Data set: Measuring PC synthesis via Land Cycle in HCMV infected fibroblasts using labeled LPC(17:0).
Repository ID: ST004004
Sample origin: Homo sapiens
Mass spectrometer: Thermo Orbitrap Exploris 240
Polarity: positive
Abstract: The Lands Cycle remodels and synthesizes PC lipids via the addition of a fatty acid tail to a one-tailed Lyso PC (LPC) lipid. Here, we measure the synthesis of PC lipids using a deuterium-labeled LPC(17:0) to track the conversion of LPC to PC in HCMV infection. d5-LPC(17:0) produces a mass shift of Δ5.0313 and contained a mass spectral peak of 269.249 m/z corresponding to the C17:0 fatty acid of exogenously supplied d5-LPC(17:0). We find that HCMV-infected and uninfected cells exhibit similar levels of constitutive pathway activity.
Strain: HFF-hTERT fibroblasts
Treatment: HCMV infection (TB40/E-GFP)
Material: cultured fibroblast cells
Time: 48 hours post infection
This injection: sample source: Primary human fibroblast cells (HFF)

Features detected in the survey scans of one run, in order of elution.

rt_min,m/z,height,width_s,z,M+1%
13.01,934.9145,6.3e5,7,1,71
13.01,715.6359,2.3e5,5,1,59
13.01,710.6803,1.8e5,5,1,55
13.01,921.9021,1.1e5,7,-,-
13.01,892.8678,7.0e4,7,-,-
13.01,577.5552,6.9e4,6,-,-
13.01,871.7525,5.9e4,10,-,-
13.02,850.8209,6.6e5,6,1,65
13.02,855.7762,3.8e5,6,1,55
13.02,945.8664,2.6e5,13,-,-
13.02,794.7740,2.0e5,4,1,54
13.02,995.9724,8.3e4,4,1,64
13.02,994.8781,6.4e4,7,-,-
13.02,878.7279,5.9e4,20,-,-
13.02,1008.9306,5.5e4,3,-,-
13.04,911.8024,7.2e5,6,1,61
13.04,927.7765,1.6e5,7,1,67
13.04,911.8781,1.2e5,7,1,81
13.04,924.8360,7.6e4,3,1,62
13.05,976.9256,4.9e5,7,1,69
13.05,948.8945,3.2e5,7,1,76
13.05,818.7740,1.9e5,5,1,53
13.05,769.6249,1.9e5,5,1,68
13.05,790.7427,1.6e5,5,1,59
13.05,920.8989,1.5e5,7,-,-
13.05,1066.9733,9.0e4,9,1,76
13.05,1431.2526,6.4e4,18,-,-
13.07,1349.1694,6.9e4,16,-,-
13.08,788.6155,6.7e4,12,-,-
13.09,876.8365,1.5e5,7,1,80
13.09,1017.7859,8.3e4,3,2,118
13.11,937.8179,3.1e5,7,1,65
13.11,960.9294,1.5e5,7,1,86
13.11,881.7921,9.4e4,7,-,-
13.11,949.8185,8.3e4,12,1,70
13.11,953.7921,6.5e4,7,1,69
13.11,811.7571,5.3e4,50,-,-
13.12,944.8629,3.6e5,13,-,-
13.12,1028.9569,2.0e5,13,1,75
13.12,820.7866,5.7e4,6,-,-
13.12,736.6962,5.6e4,4,-,-
13.15,843.7763,5.0e5,5,1,62
13.15,908.8990,2.4e5,4,1,53
13.15,565.5554,1.3e5,6,-,-
13.15,880.8678,1.2e5,5,1,65
13.15,551.5398,9.2e4,4,-,-
13.15,821.7946,8.6e4,5,-,-
13.15,968.8420,8.6e4,7,1,92
13.15,859.7500,6.5e4,3,1,70
13.15,926.8519,5.6e4,7,1,72
13.16,899.8029,2.6e5,4,-,-
13.16,970.8786,2.1e5,9,1,65
13.16,1457.2711,6.7e4,28,-,-
13.16,915.7764,5.5e4,4,-,-
13.16,1000.9253,5.4e4,13,-,-
13.16,795.6408,5.2e4,3,-,-
13.18,774.7116,3.2e5,5,1,66
13.18,858.8050,2.5e5,5,1,79
13.18,779.6669,1.9e5,6,1,56
13.18,1054.9726,1.0e5,7,1,67
13.19,703.6358,3.0e5,5,1,46
13.19,782.7740,1.8e5,4,1,41
13.19,441.2977,7.6e4,55,-,-
13.20,698.6804,1.1e5,3,-,-
13.20,1008.8941,6.2e4,8,1,82
13.22,994.8574,2.8e5,6,1,78
13.22,1078.9517,1.4e5,6,1,90
13.22,963.8341,1.0e5,9,1,73
13.22,877.7243,9.4e4,57,-,-
13.22,999.8125,5.8e4,4,1,85
13.23,920.8625,6.9e5,6,1,67
13.23,958.8787,5.5e5,14,1,72
13.23,864.8366,4.9e5,6,1,57
13.23,948.9306,4.5e5,6,1,61
13.23,1004.9567,4.4e5,6,1,75
13.23,869.7920,2.3e5,6,1,63
13.23,1042.9726,2.3e5,10,1,73
13.23,925.8178,1.7e5,6,1,78
13.23,935.9178,7.4e4,5,-,-
13.23,1458.2753,6.8e4,21,-,-
13.23,1379.1363,5.7e4,20,-,-
13.24,1373.1781,1.7e5,25,1,110
13.24,794.7741,1.4e5,5,1,65
13.24,766.7428,1.1e5,4,1,57
13.24,894.8260,1.1e5,5,1,77
13.24,1054.7964,8.1e4,4,2,105
13.26,745.6254,1.4e5,5,1,60
13.26,762.7115,8.0e4,4,-,-
13.26,846.8046,5.4e4,3,1,75
13.29,951.8342,1.1e5,7,1,76
13.29,1378.1331,6.1e4,22,-,-
13.30,946.8787,5.1e5,7,1,61
13.30,1030.9726,2.4e5,7,1,92
13.30,890.8521,9.3e4,7,1,63
13.30,1459.2834,7.4e4,29,-,-
13.30,1004.9357,7.2e4,6,1,92
13.30,925.7971,6.7e4,7,-,-
13.31,920.8417,1.5e5,7,1,76
13.31,974.9461,8.6e4,7,1,79
13.31,902.7276,6.6e4,81,-,-
13.33,970.8578,1.5e5,5,1,77
13.33,1054.9513,8.6e4,6,1,97
13.34,922.9145,1.3e5,5,-,-
13.34,820.7897,8.0e4,6,1,45
13.34,771.6408,7.9e4,5,1,68
13.35,936.9301,6.2e5,5,1,67
13.35,852.8366,5.5e5,5,1,67
13.35,750.7115,5.4e5,5,1,60
13.35,834.8053,4.0e5,5,1,80
13.35,755.6669,3.7e5,5,1,70
13.35,857.7919,3.5e5,5,1,53
13.35,913.8179,2.8e5,5,1,68
13.35,978.9413,2.0e5,5,1,64
13.35,1068.9886,1.2e5,9,1,67
13.35,894.8835,8.5e4,3,1,61
13.35,565.5555,6.9e4,3,-,-
13.35,929.7918,6.7e4,4,-,-
13.35,792.7584,6.1e4,3,-,-
13.35,989.8497,5.7e4,8,1,73
13.37,1375.1905,1.7e5,18,1,73
13.37,950.9103,1.3e5,7,-,-
13.37,1056.9883,1.0e5,8,1,78
13.37,982.8575,8.8e4,3,1,84
13.37,1080.9677,6.4e4,7,1,95
13.37,1066.9515,6.0e4,5,1,105
13.37,1460.2898,5.4e4,16,-,-
13.38,996.8734,1.3e5,6,1,68
13.42,934.8783,6.3e5,7,1,69
13.42,1018.9724,3.3e5,6,1,76
13.42,878.8521,2.4e5,6,1,51
13.42,972.8944,2.1e5,12,1,72
13.42,962.9459,1.7e5,6,1,83
13.42,939.8337,1.6e5,6,1,69
13.42,890.8159,1.4e5,3,-,-
13.42,853.8039,1.3e5,5,-,-
13.42,892.8325,1.3e5,3,-,-
13.42,976.9259,1.2e5,4,1,60
13.42,883.8077,1.1e5,7,1,53
13.42,1010.9103,1.0e5,7,-,-
13.42,1091.8057,8.5e4,4,2,95
13.42,946.8575,7.7e4,6,1,69
13.42,717.6515,7.5e4,4,-,-
13.42,1004.9570,7.5e4,6,-,-
13.42,928.8311,7.0e4,4,-,-
13.42,1014.9411,5.8e4,11,1,75
13.42,977.8502,5.7e4,6,-,-
13.44,741.6792,6.1e4,30,-,-
13.44,992.9356,5.4e4,4,-,-
13.45,908.8419,8.3e4,5,1,74
13.46,743.6672,1.6e5,4,1,55
13.46,738.7117,1.2e5,5,-,-
13.48,822.8053,1.2e5,5,1,58
13.48,739.7153,1.0e5,4,-,-
13.49,860.8206,6.8e5,5,1,77
13.49,781.6825,5.5e5,5,1,61
13.49,1044.9883,4.7e5,7,1,72
13.49,965.8498,1.6e5,7,1,74
13.49,797.6563,1.4e5,5,1,58
13.49,846.8049,1.1e5,5,1,83
13.49,818.7739,1.0e5,3,1,60
13.49,803.7379,8.9e4,3,-,-
13.49,988.9614,5.6e4,7,-,-
13.50,916.8678,6.7e4,5,-,-
13.50,1002.9416,6.0e4,7,1,95
13.52,934.8573,6.9e4,6,1,79
13.53,764.7277,5.8e4,6,-,-
13.53,998.9095,5.5e4,9,1,84
13.55,950.9462,3.1e5,4,1,49
13.55,866.8523,2.3e5,4,1,62
13.55,871.8076,1.4e5,5,1,54
13.55,484.2753,6.6e4,7,-,-
13.56,986.9101,4.6e5,12,1,71
13.56,922.8782,2.0e5,5,1,71
13.56,1071.0043,1.9e5,7,1,91
13.56,1006.9723,1.3e5,5,1,75
13.57,991.8651,9.8e4,7,1,62
13.57,1128.8159,8.2e4,3,2,111
13.59,1401.2093,1.6e5,21,-,-
13.59,896.8413,1.0e5,4,1,81
13.60,972.8736,1.1e5,8,1,75
13.60,897.8232,7.5e4,6,-,-
13.60,802.7427,5.6e4,4,1,74
13.61,948.8942,3.4e5,7,1,73
13.61,892.8678,1.2e5,7,1,72
13.61,953.8500,8.0e4,6,-,-
13.61,1056.9666,6.3e4,12,1,68
13.63,1032.9882,1.9e5,7,1,78
13.63,927.8126,1.4e5,5,1,73
13.63,976.9616,1.1e5,7,1,74
13.63,623.5759,5.7e4,7,-,-
13.63,998.8890,5.3e4,12,-,-
13.64,922.8572,5.8e5,5,1,72
13.64,1006.9513,3.1e5,5,1,78
13.64,1402.2126,1.4e5,19,-,-
13.64,811.8086,9.5e4,3,-,-
13.64,1405.2307,5.6e4,14,-,-
13.64,1016.9566,5.2e4,6,-,-
13.66,1059.0038,2.5e5,5,1,75
13.66,731.6672,1.2e5,5,1,67
13.66,810.8059,8.6e4,4,-,-
13.66,1485.3026,6.8e4,20,1,108
13.66,1408.1761,6.6e4,9,1,64
13.66,883.7715,5.3e4,11,-,-
13.67,974.9099,4.4e5,6,1,62
13.67,979.8669,1.1e5,5,-,-
13.68,822.8053,3.6e5,5,1,67
13.68,794.7740,3.3e5,5,1,47
13.68,1032.9670,2.7e5,6,1,68
13.68,1492.3774,1.6e5,3,1,104
13.68,953.8286,1.6e5,5,1,55
13.68,825.6698,7.1e4,3,-,-
13.68,1147.9588,6.7e4,3,1,54
13.70,948.8732,5.2e5,5,1,73
13.70,773.6564,3.2e5,5,1,60
13.70,779.7371,1.6e5,4,1,46
13.70,1403.2214,1.3e5,16,1,82
13.70,808.7897,9.4e4,5,1,68
13.70,834.8056,8.4e4,6,1,62
13.70,1487.4226,8.0e4,3,-,-
13.70,1012.9240,7.4e4,11,-,-
13.70,649.5916,6.5e4,5,1,47
13.72,1165.8242,8.4e4,4,2,143
13.74,1020.9883,1.5e5,5,1,77
13.74,1000.9254,1.2e5,7,1,76
13.74,964.9618,1.1e5,5,1,78
13.74,1085.0202,7.4e4,6,1,103
13.75,936.8939,2.2e5,5,1,77
13.75,880.8678,1.1e5,4,1,56
13.76,778.7427,4.8e5,6,1,66
13.76,862.8362,3.6e5,6,1,67
13.76,783.6982,3.0e5,6,1,57
13.76,848.8206,7.2e4,4,1,60
13.76,799.6721,5.7e4,5,-,-
13.78,910.8567,1.9e5,5,1,52
13.78,994.9504,1.0e5,5,1,54
13.78,820.7898,5.7e4,5,-,-
13.79,974.8891,7.5e4,7,1,94
13.81,962.9102,4.7e5,7,1,75
13.81,968.8672,1.1e5,7,1,33
13.81,967.8660,9.7e4,6,-,-
13.81,906.8833,7.2e4,7,-,-
13.81,1032.9882,6.9e4,7,1,68
13.82,1047.0039,2.8e5,6,1,74
13.82,1430.2437,8.7e4,25,-,-
13.82,854.7736,7.7e4,5,1,62
13.82,990.9770,6.4e4,6,1,66
13.83,936.8726,3.6e5,5,1,67
13.83,1020.9670,2.5e5,3,1,75
13.83,941.8290,1.1e5,7,1,53
13.83,1060.0074,5.6e4,7,-,-
13.85,988.9258,5.0e5,7,1,70
13.85,1073.0200,2.8e5,7,1,78
13.85,993.8811,1.1e5,7,1,67
13.85,685.4351,6.2e4,84,-,-
13.85,1030.9723,5.3e4,5,-,-
13.86,745.6829,8.8e4,4,-,-
13.86,1202.8336,5.3e4,4,2,186
13.90,771.6982,2.4e5,5,1,65
13.90,850.8363,2.2e5,5,1,67
13.90,766.7428,2.1e5,5,1,75
13.90,804.7585,5.9e4,4,-,-
13.90,1000.9046,5.5e4,6,1,90
13.92,1014.9413,1.3e5,8,1,92
13.92,1429.2403,1.0e5,23,-,-
13.92,1099.0357,8.9e4,5,1,80
13.93,950.9099,1.6e5,6,1,51
13.93,1035.0038,1.2e5,5,1,62
13.93,894.8834,8.2e4,4,-,-
13.93,978.9772,6.6e4,4,1,69
13.97,920.8991,9.6e4,6,1,73
13.97,929.8280,7.4e4,4,-,-
13.97,925.8546,5.8e4,3,-,-
13.98,976.9254,2.7e5,7,1,87
13.98,924.8726,1.9e5,5,1,66
13.98,1008.9666,1.2e5,4,1,82
13.98,1004.9930,9.9e4,5,1,56
13.98,1431.2521,8.7e4,21,1,79
14.00,1061.0196,2.1e5,7,1,77
14.00,981.8832,6.2e4,4,-,-
14.03,950.8886,2.3e5,5,1,77
14.03,1034.9828,1.4e5,5,1,65
14.03,946.9147,7.7e4,6,1,77
14.03,1239.8450,6.9e4,3,2,131
14.03,955.8450,6.7e4,6,-,-
14.04,1002.9410,2.4e5,6,1,62
14.04,1087.0354,1.2e5,7,1,98
14.04,1031.0088,7.3e4,6,1,69
14.07,976.9042,7.6e4,6,1,85
14.08,759.6981,5.3e5,4,1,45
14.08,838.8364,4.1e5,5,1,61
14.08,754.7428,2.4e5,5,1,72
14.08,775.6725,5.5e4,4,-,-
14.11,850.8362,2.1e5,5,1,70
14.11,801.6875,1.7e5,4,1,48
14.11,822.8053,1.2e5,5,-,-
14.11,823.8087,1.1e5,6,1,68
14.11,807.7698,9.0e4,6,-,-
14.11,1049.0194,8.8e4,5,1,79
14.11,836.8203,7.7e4,6,1,48
14.12,964.9256,1.5e5,6,1,66
14.12,908.8987,6.3e4,3,1,62
14.15,934.9144,1.0e5,5,1,58
14.15,1020.0119,6.6e4,4,-,-
14.15,1019.0086,5.6e4,6,-,-
14.16,938.8874,6.8e4,4,-,-
14.16,995.8964,5.3e4,7,1,74
14.18,990.9413,2.3e5,6,1,73
14.18,1075.0356,1.2e5,7,1,85
14.18,806.7739,5.2e4,5,-,-
14.22,1016.9569,1.4e5,7,1,69
14.22,1101.0512,7.8e4,7,1,80
14.23,1458.2747,6.7e4,24,1,96
14.26,1313.8633,6.7e4,2,2,152
14.27,1457.2713,7.0e4,14,-,-
14.29,773.7139,1.3e5,5,1,52
14.29,852.8517,1.2e5,4,-,-
14.29,978.9413,9.5e4,5,1,66
14.29,878.8166,8.9e4,45,-,-
14.29,1063.0354,5.7e4,3,1,106
14.30,768.7586,6.3e4,5,-,-
14.31,799.7292,7.5e4,8,1,58
14.33,794.7740,7.5e4,6,1,53
14.33,878.8674,5.7e4,8,1,85
14.34,948.9301,6.7e4,6,1,77
14.34,1033.0245,6.4e4,5,1,80
14.35,1004.9566,9.5e4,6,1,71
14.35,1089.0512,7.8e4,6,1,60
14.38,1351.3720,6.6e4,4,2,148
14.45,467.2211,7.4e4,194,-,-
14.46,1365.1460,1.3e5,5,1,96
14.46,1286.0074,9.2e4,5,1,114
14.48,1281.0521,3.5e5,5,1,91
14.48,992.9569,6.6e4,6,1,67
14.49,866.8675,2.8e5,4,1,61
14.49,787.7294,2.5e5,4,1,48
14.51,369.3516,2.2e5,5,1,30
14.51,782.7740,1.9e5,5,1,54
14.51,892.8830,1.2e5,5,1,74
14.51,1388.3815,8.4e4,3,2,121
14.51,1018.9726,6.3e4,5,1,78
14.52,808.7897,1.3e5,5,1,67
14.52,813.7450,9.1e4,5,1,63
14.60,1425.8908,8.6e4,5,2,96
14.70,774.5998,2.0e5,5,-,-
14.70,760.5844,1.5e5,3,-,-
14.70,369.3516,6.0e4,6,-,-
14.70,890.8158,5.4e4,8,-,-
14.72,1264.1904,1.6e5,5,1,38
14.72,1263.1867,1.2e5,5,-,-
14.74,489.4153,5.2e4,286,-,-
14.79,1032.9669,5.7e4,4,1,71
14.82,1499.4091,6.7e4,4,2,120
14.90,1537.4190,1.3e5,3,1,70
14.90,1536.4192,6.0e4,3,-,-
14.92,209.1172,5.9e5,261,-,-
14.92,1537.9199,8.7e4,4,2,103
14.92,504.3126,6.0e4,143,-,-
15.05,878.8166,8.1e4,49,-,-
15.09,1611.4374,6.2e4,5,2,135
15.15,1331.2497,2.5e5,5,1,131
15.15,1337.2086,7.1e4,5,-,-
15.15,1415.3435,5.2e4,3,1,126
15.16,209.1172,6.0e5,19,-,-
15.18,1649.4464,8.3e4,3,1,63
15.19,1647.9478,5.7e4,4,1,121
15.26,1686.4563,9.4e4,3,-,-
15.26,1684.9573,5.2e4,3,2,151
15.41,1760.9758,5.4e4,3,-,-
15.42,1760.4755,6.9e4,4,-,-
15.56,1399.3123,1.2e5,5,1,97
15.56,1834.4932,6.3e4,4,-,-
15.77,878.8162,8.2e4,20,-,-
15.81,401.1845,5.8e4,55,-,-
15.96,559.4930,1.1e5,238,-,-
16.12,593.4657,5.5e4,62,-,-
16.14,478.3162,7.3e5,535,-,-
16.14,484.2691,6.8e5,630,-,-
16.14,338.3417,6.0e5,548,-,-
16.14,628.5507,5.5e5,444,-,-
16.14,404.2068,4.1e5,389,-,-
16.14,531.4448,3.8e5,441,1,14
16.14,466.2587,3.7e5,433,-,-
16.14,727.6635,3.6e5,386,-,-
16.14,502.4101,2.3e5,422,1,37
16.14,542.4261,2.1e5,53,-,-
16.14,616.5417,2.0e5,8,-,-
16.14,251.1641,2.0e5,154,-,-
16.14,464.2642,2.0e5,400,1,32
16.14,572.4882,1.9e5,14,-,-
16.14,484.3843,1.8e5,479,1,34
16.14,878.8168,1.8e5,6,1,52
16.14,750.5578,1.6e5,15,1,53
16.14,934.8787,1.5e5,7,-,-
16.14,396.3320,1.4e5,32,-,-
16.14,674.5043,1.3e5,256,-,-
16.14,904.8323,1.3e5,9,-,-
16.14,932.8628,1.2e5,12,1,89
16.14,527.3196,1.2e5,31,-,-
16.14,454.3737,1.2e5,164,-,-
16.14,560.4792,1.2e5,86,-,-
